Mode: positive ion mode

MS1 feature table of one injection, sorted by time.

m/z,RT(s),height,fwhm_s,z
130.006,282,1.1e1,4,-
115.967,282,1.1e1,6,-
280.053,283,1.6e1,4,-
561.162,283,1.5e1,5,-
584.234,283,2.9e1,5,-
141.959,285,4.2e1,10,-
831.209,285,3.6e1,3,-
111.982,285,1.7e1,3,-
102.010,285,1.2e1,4,-
577.144,285,5.6e1,2,-
112.016,286,1.9e1,6,-
169.976,287,1.2e1,5,-
112.962,288,1.2e1,7,-
596.172,289,2.5e1,9,-
624.253,289,2.2e1,4,-
100.510,289,1.2e1,5,-
141.958,289,4.3e1,10,-
115.965,289,1.1e1,9,-
758.342,290,4.9e1,2,-
207.063,290,4.1e1,3,-
110.017,290,1.3e1,9,-
854.131,291,6.2e1,2,-
855.133,291,5.9e1,3,-
130.008,291,1.1e1,6,-
165.052,292,4.5e1,3,-
1293.337,292,2.8e1,2,1
209.153,292,2.3e1,3,-
1603.409,292,1.6e1,2,-
211.126,292,2.9e1,2,-
195.062,292,2.3e1,3,-
624.276,292,2.1e1,5,-
463.126,292,1.4e1,5,-
102.015,292,1.3e1,8,-
1594.330,293,4.8e1,4,-
813.164,293,2.7e1,4,-
1512.417,293,2.5e1,3,-
1542.415,293,5.3e1,3,-
797.666,293,4.3e1,3,-
798.157,293,3.7e1,3,-
799.154,293,3.1e1,4,-
1564.344,293,2.9e1,4,-
433.124,293,1.6e1,5,-
793.194,294,6.5e1,3,-
1595.309,294,5.3e1,3,-
785.181,294,3.6e1,3,-
112.015,294,1.1e1,3,-
648.072,294,3.8e1,3,-
625.175,294,3.7e1,4,-
413.066,294,3.3e1,6,-
341.131,294,1.8e1,5,-
770.208,295,3.3e1,5,-
386.136,295,3.0e1,3,-
143.962,296,1.1e1,12,-
301.072,296,6.3e1,3,-
851.254,296,3.4e1,3,1
596.272,296,2.3e1,3,-
225.079,297,2.4e1,3,-
111.981,297,2.0e1,8,-
114.972,297,1.1e1,6,-
207.065,298,6.4e1,3,-
594.257,298,2.3e1,3,-
102.094,298,1.1e1,5,-
578.150,299,3.2e1,6,-
325.097,299,1.3e1,2,-
347.074,299,6.4e1,3,-
141.961,299,4.1e1,5,-
154.997,299,1.4e1,4,-
100.505,299,1.1e1,6,-
114.972,299,1.1e1,6,-
110.019,300,1.6e1,13,-
186.958,301,3.1e1,8,-
112.014,301,1.6e1,9,-
577.307,302,1.7e1,3,-
130.008,303,1.2e1,6,-
331.079,304,5.4e1,4,-
145.933,304,1.7e1,4,-
102.015,304,1.2e1,11,-
589.190,305,6.2e1,4,-
111.017,305,3.5e1,4,-
347.072,306,5.2e1,3,-
111.985,306,1.7e1,8,-
141.959,307,4.0e1,10,-
102.009,307,2.1e1,5,-
127.035,307,1.2e1,3,-
130.966,307,4.5e1,4,-
177.056,307,2.0e1,4,-
112.018,307,1.9e1,5,-
596.178,309,2.8e1,5,-
169.972,309,1.5e1,7,-
594.274,310,2.2e1,6,-
655.196,311,3.5e1,3,-
639.184,311,6.3e1,4,-
336.180,312,1.6e1,4,-
503.188,313,3.7e1,3,-
110.016,313,1.4e1,6,-
128.952,313,4.6e1,15,-
115.965,313,1.8e1,5,-
772.191,314,3.5e1,4,-
191.145,314,3.4e1,3,-
169.979,314,1.2e1,8,-
